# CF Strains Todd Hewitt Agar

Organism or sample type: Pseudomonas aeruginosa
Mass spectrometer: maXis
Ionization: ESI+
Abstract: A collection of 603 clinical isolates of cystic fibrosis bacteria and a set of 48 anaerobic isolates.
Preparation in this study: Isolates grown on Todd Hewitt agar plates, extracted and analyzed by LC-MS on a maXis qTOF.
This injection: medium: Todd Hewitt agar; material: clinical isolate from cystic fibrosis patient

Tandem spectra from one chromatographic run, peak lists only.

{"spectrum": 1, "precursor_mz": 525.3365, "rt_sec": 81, "peak_list": [[81.955,15],[98.095,13],[124.965,13],[131.005,17],[138.058,14],[145.058,19],[155.043,17],[168.025,14],[195.114,12],[207.106,13],[208.108,14],[209.130,14],[213.122,14],[226.156,12],[244.165,30],[249.085,14],[265.152,14],[269.102,13],[271.073,13],[283.038,19],[285.992,14],[301.148,13],[338.178,12],[341.218,100],[342.225,14],[365.098,21],[383.190,14],[410.097,15]]}

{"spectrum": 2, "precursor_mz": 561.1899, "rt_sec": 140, "peak_list": [[102.055,15],[125.018,25],[129.100,22],[131.000,14],[166.069,15],[188.070,29],[195.170,14],[226.068,14],[232.028,16],[237.109,16],[239.137,14],[244.079,33],[246.166,16],[247.131,15],[267.068,15],[285.078,14],[302.095,20],[323.077,16],[333.188,15],[340.099,60],[341.182,14],[358.181,14],[369.171,15],[422.136,16],[453.138,15],[469.108,16],[489.166,22],[561.189,100]]}

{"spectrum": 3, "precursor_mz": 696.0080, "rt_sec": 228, "peak_list": [[120.081,13],[195.110,9],[212.138,17],[215.142,10],[217.077,9],[226.117,8],[230.112,13],[234.103,10],[244.127,20],[295.178,12],[315.135,9],[323.168,23],[324.177,9],[331.161,32],[341.182,8],[342.187,14],[428.214,100],[429.217,34],[440.249,11],[470.233,9],[485.237,13],[526.267,9],[533.774,10],[542.262,9],[575.286,10],[641.322,9],[687.397,10],[694.401,16]]}

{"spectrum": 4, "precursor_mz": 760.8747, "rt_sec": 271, "peak_list": [[114.062,11],[116.071,12],[187.098,11],[195.131,12],[226.122,13],[230.109,27],[244.127,12],[245.130,15],[274.096,11],[276.986,12],[323.165,18],[331.166,12],[345.178,16],[360.191,100],[365.213,16],[376.223,12],[418.232,12],[419.233,15],[428.208,17],[470.262,13],[500.211,11],[526.299,13],[527.291,17],[528.280,18],[553.813,17],[601.320,13],[638.371,12],[674.361,13]]}

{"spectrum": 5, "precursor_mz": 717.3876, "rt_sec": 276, "peak_list": [[116.071,12],[169.133,13],[229.152,20],[230.112,10],[245.113,100],[246.115,19],[327.215,11],[341.178,9],[344.177,14],[345.187,16],[355.170,10],[360.192,10],[381.215,18],[395.267,10],[396.187,13],[409.205,29],[453.221,13],[455.283,10],[472.293,11],[480.287,13],[508.278,42],[510.292,10],[583.326,58],[584.331,16],[607.344,45],[608.344,25],[682.391,12],[714.893,12]]}

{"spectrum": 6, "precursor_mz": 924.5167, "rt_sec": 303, "peak_list": [[179.107,5],[197.133,9],[228.138,7],[231.109,5],[341.940,8],[343.206,7],[344.178,24],[344.219,6],[368.114,5],[380.688,5],[452.302,6],[467.779,6],[503.080,6],[532.783,6],[583.328,8],[621.286,5],[654.379,5],[742.070,6],[762.917,5],[791.904,6],[809.952,6],[815.149,6],[817.580,9],[880.870,7],[902.131,6],[922.008,100],[922.582,8],[923.013,19]]}

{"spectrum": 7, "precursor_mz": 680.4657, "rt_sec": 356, "peak_list": [[151.008,26],[164.980,25],[177.054,23],[188.059,27],[223.038,22],[245.110,19],[246.088,24],[250.952,21],[257.108,20],[284.075,24],[333.196,19],[335.966,19],[345.001,19],[415.002,18],[462.856,22],[468.230,22],[471.095,18],[492.117,19],[496.931,28],[499.048,22],[527.039,22],[540.930,19],[543.124,19],[601.150,19],[608.871,22],[672.473,18],[678.383,19],[680.465,100]]}

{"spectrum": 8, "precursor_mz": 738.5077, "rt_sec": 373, "peak_list": [[103.095,28],[131.002,22],[176.062,29],[300.882,22],[310.958,28],[315.002,22],[320.135,23],[329.216,26],[351.001,24],[365.223,30],[436.137,24],[437.194,71],[438.192,50],[451.333,28],[461.253,27],[476.217,26],[488.991,21],[514.865,24],[539.890,21],[560.090,25],[574.107,26],[615.022,27],[666.983,25],[681.072,30],[690.333,22],[733.466,23],[736.992,26],[738.509,100]]}

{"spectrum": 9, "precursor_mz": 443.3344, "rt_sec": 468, "peak_list": [[60.950,22],[102.093,14],[176.062,16],[181.124,11],[184.060,14],[199.100,12],[218.114,13],[224.940,11],[235.148,10],[242.011,10],[246.216,16],[271.119,8],[271.243,9],[281.041,11],[283.145,10],[283.264,11],[297.255,18],[304.996,10],[340.317,29],[341.315,13],[350.949,11],[353.247,12],[370.177,10],[427.233,17],[440.445,7],[441.296,9],[441.415,34],[443.332,100]]}

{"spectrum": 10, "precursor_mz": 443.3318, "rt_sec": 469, "peak_list": [[95.073,13],[123.111,20],[162.049,8],[174.132,11],[177.096,9],[182.126,8],[223.041,8],[238.971,12],[252.918,8],[278.969,10],[280.072,8],[284.269,9],[299.188,10],[300.286,12],[302.138,8],[309.117,11],[324.211,10],[325.353,15],[336.955,8],[340.308,13],[340.316,10],[353.224,9],[369.186,8],[370.999,12],[389.308,11],[402.216,12],[440.407,14],[443.334,100]]}

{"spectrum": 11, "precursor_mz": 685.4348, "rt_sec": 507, "peak_list": [[134.998,5],[211.148,5],[232.040,8],[242.287,5],[246.023,6],[260.069,7],[290.897,6],[333.239,9],[346.043,5],[353.265,100],[354.264,30],[357.148,6],[387.173,5],[415.849,5],[418.261,6],[496.249,7],[503.338,6],[514.225,6],[519.262,9],[550.501,5],[573.255,5],[577.213,6],[579.747,5],[608.371,5],[609.396,6],[663.446,6],[683.438,5],[685.437,69]]}

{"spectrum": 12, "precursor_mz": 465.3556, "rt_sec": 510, "peak_list": [[49.932,3],[95.085,3],[122.101,3],[140.960,3],[184.168,2],[255.190,3],[265.094,3],[281.055,3],[294.138,3],[297.228,2],[300.283,2],[303.741,3],[311.289,10],[320.168,3],[322.074,3],[328.324,2],[343.136,2],[353.226,10],[354.242,3],[354.283,2],[355.230,2],[368.344,12],[371.367,2],[375.235,2],[413.186,3],[427.171,2],[463.387,2],[465.355,100]]}

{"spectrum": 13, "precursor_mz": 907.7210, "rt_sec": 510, "peak_list": [[150.974,4],[242.286,5],[243.299,5],[273.336,6],[284.820,4],[290.735,4],[325.766,4],[343.217,5],[344.773,4],[349.071,5],[353.229,5],[392.244,6],[392.823,5],[397.189,4],[465.130,4],[465.216,5],[465.356,100],[465.440,10],[466.061,4],[466.360,28],[466.450,4],[467.359,5],[468.368,5],[469.031,5],[585.323,5],[595.054,4],[663.468,4],[782.545,4]]}

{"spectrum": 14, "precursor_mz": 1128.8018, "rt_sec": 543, "peak_list": [[289.248,12],[304.226,7],[340.779,11],[366.936,9],[379.332,9],[411.063,12],[412.701,12],[426.756,8],[448.782,9],[463.343,8],[464.342,9],[464.958,10],[465.354,100],[465.473,10],[466.360,33],[466.533,8],[467.369,10],[468.371,11],[508.771,8],[578.503,9],[623.562,7],[685.430,12],[685.829,9],[761.111,8],[819.535,9],[950.731,8],[1033.382,7],[1125.578,10]]}

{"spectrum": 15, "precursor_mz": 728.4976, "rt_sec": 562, "peak_list": [[170.116,2],[175.128,3],[186.123,3],[188.103,2],[195.007,2],[203.127,3],[215.135,2],[244.165,3],[336.816,2],[389.261,2],[459.794,2],[524.821,2],[555.677,2],[562.007,2],[562.431,2],[591.538,8],[639.664,2],[664.778,2],[685.019,3],[685.290,2],[685.434,100],[686.440,50],[687.444,25],[688.450,3],[688.505,2],[703.446,4],[726.439,2],[726.513,2]]}

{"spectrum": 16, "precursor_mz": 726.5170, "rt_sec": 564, "peak_list": [[117.092,2],[175.131,2],[186.122,2],[195.006,2],[202.859,2],[206.134,2],[233.172,3],[285.709,2],[291.209,2],[331.228,2],[389.273,2],[449.308,2],[452.178,2],[465.700,2],[468.983,2],[473.051,1],[633.119,2],[663.453,3],[664.462,4],[665.453,2],[685.436,100],[686.436,48],[687.441,12],[688.447,3],[704.418,2],[718.491,2],[720.576,2],[723.599,2]]}

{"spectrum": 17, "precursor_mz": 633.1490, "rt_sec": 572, "peak_list": [[94.083,14],[112.963,17],[151.074,16],[225.033,23],[225.065,21],[227.058,19],[282.053,16],[285.008,18],[285.806,16],[299.084,16],[333.366,14],[341.017,15],[352.817,18],[355.065,17],[356.076,17],[357.067,29],[365.194,16],[367.740,16],[368.262,18],[371.105,18],[371.240,15],[381.906,14],[461.261,14],[573.378,19],[586.414,15],[631.399,28],[631.529,16],[633.153,100]]}

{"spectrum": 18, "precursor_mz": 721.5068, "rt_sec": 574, "peak_list": [[157.080,12],[194.999,11],[197.108,14],[262.179,12],[277.142,12],[284.816,10],[308.268,13],[314.002,12],[329.115,13],[352.762,11],[367.184,10],[439.202,12],[453.842,11],[495.282,16],[496.143,11],[496.270,15],[545.555,11],[551.331,17],[551.504,11],[577.512,21],[578.526,15],[607.389,21],[631.460,11],[662.484,12],[663.468,19],[685.435,100],[718.471,12],[719.526,13]]}

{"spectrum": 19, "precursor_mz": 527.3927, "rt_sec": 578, "peak_list": [[109.105,10],[123.041,11],[181.084,8],[184.887,46],[191.136,8],[226.158,11],[250.811,11],[270.217,11],[280.212,8],[283.178,11],[287.706,9],[295.107,10],[295.210,7],[311.323,11],[320.094,9],[391.273,13],[435.362,10],[443.384,9],[462.425,9],[470.436,10],[484.335,11],[486.354,10],[487.407,7],[507.406,9],[525.281,8],[525.379,8],[525.397,13],[527.391,100]]}

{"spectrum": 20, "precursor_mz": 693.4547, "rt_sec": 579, "peak_list": [[86.100,13],[117.123,13],[118.097,12],[123.112,11],[131.089,13],[162.906,20],[181.143,13],[211.094,11],[267.128,11],[274.064,11],[278.242,11],[284.812,19],[353.274,11],[370.854,11],[397.225,12],[401.328,10],[437.220,21],[477.343,14],[488.298,12],[505.348,22],[523.484,18],[537.308,12],[549.493,10],[551.505,17],[552.498,11],[552.533,11],[691.451,26],[693.457,100]]}

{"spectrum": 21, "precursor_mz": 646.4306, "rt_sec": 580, "peak_list": [[87.043,17],[115.076,12],[117.084,11],[164.044,13],[189.124,12],[190.161,11],[199.131,10],[205.087,10],[223.093,11],[234.148,11],[239.229,11],[262.160,16],[280.147,20],[282.142,13],[291.148,10],[301.165,11],[361.957,11],[363.157,13],[391.311,12],[401.240,10],[459.330,11],[472.257,10],[475.280,23],[526.893,11],[532.276,10],[586.412,16],[632.044,10],[646.427,100]]}

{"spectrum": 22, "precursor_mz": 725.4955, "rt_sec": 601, "peak_list": [[87.045,31],[89.063,16],[150.991,14],[157.084,13],[164.006,13],[175.136,16],[200.122,40],[203.127,51],[224.031,17],[229.138,57],[255.155,13],[258.171,13],[259.277,13],[261.166,17],[287.179,18],[311.912,15],[319.268,13],[501.132,14],[506.805,12],[548.628,14],[631.429,14],[639.201,16],[663.481,13],[679.435,14],[685.433,100],[686.434,57],[687.447,17],[721.387,12]]}

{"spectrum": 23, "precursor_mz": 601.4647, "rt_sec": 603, "peak_list": [[155.078,10],[176.031,13],[177.051,8],[184.883,11],[194.995,13],[199.128,10],[209.119,13],[229.118,8],[255.742,10],[270.988,11],[275.028,8],[284.812,11],[302.826,10],[310.835,9],[329.169,12],[352.795,10],[359.084,8],[363.357,9],[375.265,8],[407.070,10],[435.282,10],[473.298,8],[519.000,8],[544.435,8],[594.151,10],[599.443,9],[599.513,8],[601.464,100]]}

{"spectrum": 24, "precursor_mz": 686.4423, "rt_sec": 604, "peak_list": [[133.083,24],[133.102,30],[145.087,23],[175.130,24],[177.106,27],[190.900,47],[191.902,30],[200.119,23],[221.135,26],[233.174,27],[234.177,27],[269.174,24],[287.685,24],[345.222,26],[354.069,23],[363.028,30],[366.955,28],[427.306,23],[478.319,23],[512.999,26],[530.490,26],[568.860,26],[647.397,26],[683.435,27],[684.428,26],[684.506,42],[684.553,31],[686.437,100]]}

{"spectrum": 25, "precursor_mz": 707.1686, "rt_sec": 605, "peak_list": [[79.873,14],[114.891,16],[140.957,13],[211.107,12],[223.061,20],[226.068,12],[286.832,13],[300.070,16],[319.684,14],[355.067,17],[357.077,16],[359.052,12],[373.092,15],[373.138,12],[430.110,13],[431.087,17],[448.487,13],[505.704,14],[551.330,17],[563.507,23],[564.500,18],[607.382,20],[645.371,12],[664.453,21],[692.784,13],[703.357,15],[705.565,19],[707.168,100]]}

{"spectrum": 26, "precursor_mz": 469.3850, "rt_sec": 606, "peak_list": [[86.096,9],[105.070,6],[132.992,6],[133.099,8],[162.910,6],[175.033,8],[189.009,5],[201.056,8],[242.948,6],[276.083,7],[304.159,8],[344.340,5],[350.286,6],[382.959,6],[389.268,6],[391.354,8],[420.161,7],[427.252,6],[428.144,8],[464.310,7],[466.343,6],[466.381,5],[466.553,7],[467.202,6],[467.332,6],[467.367,6],[467.532,6],[469.385,100]]}

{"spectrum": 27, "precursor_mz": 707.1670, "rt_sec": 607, "peak_list": [[85.099,17],[87.043,19],[198.923,17],[221.083,15],[233.183,17],[270.938,15],[283.034,15],[285.008,26],[296.107,17],[300.068,17],[332.995,15],[355.067,29],[359.030,15],[364.787,15],[380.357,18],[475.397,19],[495.233,15],[496.272,16],[529.432,16],[550.118,19],[551.328,19],[563.503,15],[563.628,15],[607.384,46],[608.390,20],[663.456,16],[705.490,20],[707.161,100]]}

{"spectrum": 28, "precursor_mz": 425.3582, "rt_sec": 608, "peak_list": [[125.136,15],[137.134,11],[141.815,10],[149.132,9],[158.060,14],[167.144,12],[172.027,11],[184.888,11],[205.016,13],[215.135,11],[232.215,16],[249.157,13],[289.119,13],[293.142,13],[304.142,9],[308.083,14],[313.212,14],[323.917,9],[328.884,7],[381.393,11],[387.251,12],[392.838,8],[417.963,10],[423.218,8],[425.362,100]]}

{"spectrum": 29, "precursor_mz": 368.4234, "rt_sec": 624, "peak_list": [[52.041,6],[81.075,8],[93.942,5],[107.089,8],[175.062,8],[183.176,7],[183.976,4],[184.161,8],[184.194,9],[184.232,3],[184.886,6],[185.172,9],[256.264,8],[263.032,11],[271.056,6],[323.677,6],[324.325,14],[326.828,7],[338.265,4],[349.315,6],[364.445,4],[366.334,5],[366.380,7],[368.420,100]]}

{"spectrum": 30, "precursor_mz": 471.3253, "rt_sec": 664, "peak_list": [[80.948,16],[124.110,11],[149.015,14],[158.958,12],[176.979,12],[184.886,15],[198.079,14],[198.185,11],[208.173,16],[211.066,10],[219.972,18],[220.955,10],[246.749,20],[250.986,11],[278.071,16],[278.247,9],[318.376,16],[323.197,12],[323.948,11],[354.985,15],[403.188,15],[403.227,12],[412.990,10],[427.267,9],[428.271,15],[468.538,9],[469.401,9],[471.325,100]]}

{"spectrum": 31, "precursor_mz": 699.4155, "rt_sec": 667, "peak_list": [[127.150,8],[162.054,8],[162.906,8],[175.031,11],[175.132,8],[226.947,14],[240.107,9],[311.292,7],[323.206,9],[374.019,8],[376.990,8],[394.974,10],[409.284,7],[410.879,8],[424.837,7],[438.862,8],[467.814,8],[519.020,8],[525.302,9],[533.210,9],[533.361,9],[568.350,10],[589.303,14],[634.001,8],[649.395,9],[669.441,8],[692.306,8],[699.414,100]]}

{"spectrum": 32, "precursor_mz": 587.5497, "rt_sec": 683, "peak_list": [[80.946,9],[90.978,9],[95.087,9],[134.014,10],[158.966,9],[184.897,8],[216.924,21],[218.934,8],[226.952,8],[254.210,10],[255.219,10],[284.881,10],[291.207,11],[303.042,9],[313.048,9],[313.196,8],[385.135,10],[395.262,13],[411.701,9],[418.075,12],[460.320,9],[519.252,8],[527.890,11],[529.265,9],[561.570,8],[584.381,9],[585.476,9],[587.548,100]]}

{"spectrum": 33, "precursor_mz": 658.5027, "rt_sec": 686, "peak_list": [[132.989,14],[140.062,11],[176.068,23],[189.050,14],[191.106,11],[225.070,20],[227.084,11],[242.852,16],[243.082,11],[244.960,11],[260.113,12],[294.901,10],[308.226,12],[312.938,11],[382.862,12],[388.860,12],[434.225,11],[436.373,11],[437.158,14],[545.655,14],[546.375,13],[547.372,23],[589.021,11],[625.901,15],[646.205,13],[656.377,12],[656.481,17],[658.500,100]]}

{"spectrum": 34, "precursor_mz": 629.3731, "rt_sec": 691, "peak_list": [[90.975,9],[158.964,6],[162.046,7],[168.889,9],[174.849,7],[176.066,8],[188.971,6],[200.947,6],[205.886,9],[222.976,7],[265.201,7],[266.832,9],[275.174,10],[296.910,9],[304.951,7],[329.238,9],[354.946,7],[371.939,8],[373.247,11],[459.318,8],[459.471,7],[473.407,7],[526.228,7],[588.965,10],[626.390,7],[626.634,7],[626.919,8],[629.372,100]]}

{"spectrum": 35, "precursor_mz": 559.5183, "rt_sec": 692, "peak_list": [[90.976,14],[123.083,14],[141.052,16],[162.049,17],[163.050,18],[176.066,29],[193.154,20],[216.927,20],[216.986,13],[223.877,18],[230.082,16],[268.823,16],[270.979,18],[308.957,16],[319.180,14],[324.154,15],[372.771,21],[375.147,17],[421.218,17],[431.397,14],[449.287,20],[450.292,14],[469.311,14],[477.534,15],[497.429,14],[515.314,17],[557.492,34],[559.520,100]]}

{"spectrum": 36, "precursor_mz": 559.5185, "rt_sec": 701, "peak_list": [[162.052,11],[172.030,13],[187.093,17],[190.118,14],[216.924,11],[220.006,9],[272.900,15],[275.141,14],[277.878,10],[286.083,15],[361.035,16],[381.344,9],[386.283,15],[388.207,10],[389.171,12],[428.841,11],[435.155,9],[441.117,12],[461.284,14],[491.422,13],[515.321,19],[516.383,16],[535.949,15],[557.363,15],[557.436,9],[557.515,13],[557.624,20],[559.510,100]]}

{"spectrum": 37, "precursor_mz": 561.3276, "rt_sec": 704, "peak_list": [[94.045,16],[149.131,13],[173.083,11],[176.065,14],[184.890,15],[188.030,10],[200.948,9],[218.917,12],[229.134,13],[230.986,12],[282.287,17],[284.908,11],[295.231,12],[385.390,10],[393.199,12],[404.982,12],[463.063,9],[467.029,12],[467.347,10],[513.385,10],[515.322,15],[536.858,10],[554.017,10],[558.375,12],[559.383,49],[559.465,13],[559.522,44],[561.328,100]]}

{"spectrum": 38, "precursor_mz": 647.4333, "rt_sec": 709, "peak_list": [[90.980,5],[107.966,4],[162.047,4],[176.070,4],[184.906,4],[216.924,4],[217.927,4],[242.281,5],[245.096,4],[363.200,4],[383.113,4],[439.154,5],[515.982,5],[531.317,4],[531.381,5],[556.827,4],[561.053,4],[577.483,6],[582.883,4],[607.020,5],[608.345,5],[608.421,100],[609.430,31],[610.422,12],[610.547,5],[612.189,5],[644.986,4],[647.436,8]]}

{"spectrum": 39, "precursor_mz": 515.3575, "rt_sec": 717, "peak_list": [[90.976,9],[104.924,13],[133.098,9],[139.036,10],[158.964,9],[162.053,13],[175.032,8],[176.066,16],[182.962,8],[196.091,8],[257.269,9],[289.003,10],[301.135,9],[310.837,8],[312.018,10],[312.032,8],[313.203,9],[314.221,11],[321.832,11],[329.156,13],[338.337,11],[378.296,8],[427.259,10],[469.037,11],[469.308,8],[513.407,8],[513.509,8],[515.360,100]]}

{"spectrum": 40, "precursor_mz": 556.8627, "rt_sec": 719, "peak_list": [[162.050,60],[163.018,70],[176.066,61],[186.154,60],[190.903,81],[205.020,71],[216.920,100],[226.952,82],[241.107,76],[242.934,65],[254.950,63],[262.815,81],[283.019,86],[287.130,59],[294.019,72],[300.997,65],[326.708,72],[350.839,92],[351.957,63],[352.899,88],[368.325,63],[371.173,60],[429.316,69],[490.973,64],[501.166,72],[553.848,81],[554.365,77],[555.341,78]]}

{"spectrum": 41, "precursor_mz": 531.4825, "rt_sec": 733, "peak_list": [[90.977,38],[133.895,13],[147.120,10],[148.946,10],[158.964,47],[161.021,10],[162.994,16],[176.055,13],[184.884,10],[210.046,9],[226.950,34],[242.286,11],[244.075,14],[258.922,10],[260.021,14],[283.259,10],[311.302,11],[317.768,10],[329.166,12],[340.196,11],[384.152,12],[388.842,15],[418.265,14],[467.199,13],[506.014,11],[523.249,12],[529.387,13],[531.485,100]]}

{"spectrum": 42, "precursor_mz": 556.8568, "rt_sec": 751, "peak_list": [[57.993,68],[141.030,75],[146.931,52],[175.032,50],[176.068,65],[179.139,73],[185.010,66],[197.074,76],[211.090,48],[216.928,100],[226.954,96],[282.870,51],[304.985,60],[317.247,51],[336.984,50],[341.877,54],[353.804,60],[373.116,60],[375.200,68],[404.883,51],[434.673,59],[502.410,51],[504.373,60],[507.382,50],[530.362,67],[553.836,84],[554.346,53],[554.857,55]]}

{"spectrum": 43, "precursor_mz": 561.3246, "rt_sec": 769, "peak_list": [[90.973,17],[105.001,13],[125.065,12],[182.894,14],[184.886,10],[190.052,11],[209.116,15],[215.086,11],[226.952,13],[269.175,12],[285.165,9],[310.307,15],[417.233,10],[426.884,9],[457.394,9],[478.999,9],[493.212,10],[493.317,10],[495.037,9],[499.661,13],[515.314,18],[516.343,12],[516.464,11],[520.225,10],[537.381,23],[559.380,100],[559.517,41],[561.324,92]]}

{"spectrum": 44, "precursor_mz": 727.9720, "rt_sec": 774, "peak_list": [[133.089,17],[158.961,13],[216.918,25],[226.951,19],[243.954,13],[261.163,11],[287.207,13],[298.972,13],[304.982,12],[312.046,12],[337.802,12],[352.907,12],[420.889,19],[430.904,11],[475.472,13],[483.976,12],[489.427,13],[505.866,11],[590.958,14],[594.904,12],[660.444,13],[685.435,100],[686.437,60],[687.444,20],[690.875,11],[704.451,12],[708.446,13],[725.489,14]]}

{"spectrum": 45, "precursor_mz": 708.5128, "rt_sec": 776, "peak_list": [[158.961,25],[200.950,19],[220.189,13],[226.952,13],[230.982,14],[252.878,13],[294.919,12],[298.980,15],[306.171,13],[334.842,13],[380.204,16],[389.156,14],[437.193,16],[439.162,14],[458.857,14],[495.266,41],[496.267,14],[551.330,74],[552.330,26],[553.344,17],[607.390,100],[608.303,17],[608.399,32],[663.453,58],[664.459,34],[670.435,13],[705.442,25],[705.947,16]]}

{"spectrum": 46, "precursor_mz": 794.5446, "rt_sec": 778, "peak_list": [[130.157,90],[131.159,42],[132.100,46],[158.960,13],[200.955,13],[218.915,12],[311.014,14],[352.896,12],[354.922,12],[383.030,12],[430.925,12],[443.294,13],[453.803,13],[495.266,22],[496.258,15],[532.015,15],[550.887,12],[551.325,48],[552.330,11],[563.671,12],[607.387,100],[608.390,45],[609.394,27],[663.452,84],[664.454,69],[665.460,19],[699.425,14],[699.482,12]]}

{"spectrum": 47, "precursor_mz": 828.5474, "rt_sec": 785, "peak_list": [[90.951,12],[124.088,31],[158.962,13],[162.101,12],[165.113,26],[166.097,100],[167.096,40],[167.132,10],[168.113,23],[169.132,15],[226.945,16],[231.200,12],[240.995,12],[243.951,11],[268.941,11],[282.006,15],[311.026,13],[368.993,11],[495.870,12],[499.294,16],[499.920,13],[505.764,13],[525.066,10],[640.093,14],[663.458,10],[685.444,15],[687.446,11],[688.462,12]]}

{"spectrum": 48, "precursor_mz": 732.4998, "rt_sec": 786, "peak_list": [[87.041,8],[90.976,11],[117.086,8],[123.114,8],[161.081,8],[182.894,8],[210.975,7],[216.965,7],[226.952,16],[239.242,7],[244.930,7],[254.905,9],[370.786,9],[395.120,9],[425.206,8],[552.323,7],[580.979,7],[591.550,9],[607.394,15],[608.387,18],[663.460,9],[686.433,19],[686.799,7],[687.446,100],[688.449,41],[689.445,17],[708.372,7],[728.476,12]]}

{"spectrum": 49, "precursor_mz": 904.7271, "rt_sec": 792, "peak_list": [[107.963,13],[156.040,15],[158.963,16],[176.068,14],[216.926,14],[226.949,65],[242.284,100],[243.290,42],[245.132,13],[336.922,14],[362.923,91],[363.991,13],[394.973,13],[430.916,49],[498.898,42],[551.336,16],[566.881,29],[577.131,17],[608.399,23],[634.904,17],[663.453,24],[664.454,24],[664.496,13],[688.444,14],[702.932,15],[770.841,16],[902.566,13],[904.717,15]]}

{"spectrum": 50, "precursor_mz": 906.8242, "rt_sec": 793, "peak_list": [[90.979,22],[124.086,13],[157.124,16],[158.962,32],[174.938,23],[226.951,92],[227.961,17],[242.289,33],[247.169,21],[294.945,13],[298.999,13],[362.926,63],[363.922,17],[395.008,13],[412.903,14],[420.878,16],[430.912,100],[431.921,13],[498.904,53],[500.890,13],[566.776,15],[567.896,18],[607.404,15],[634.874,18],[682.313,13],[694.827,14],[802.973,13],[889.776,13]]}
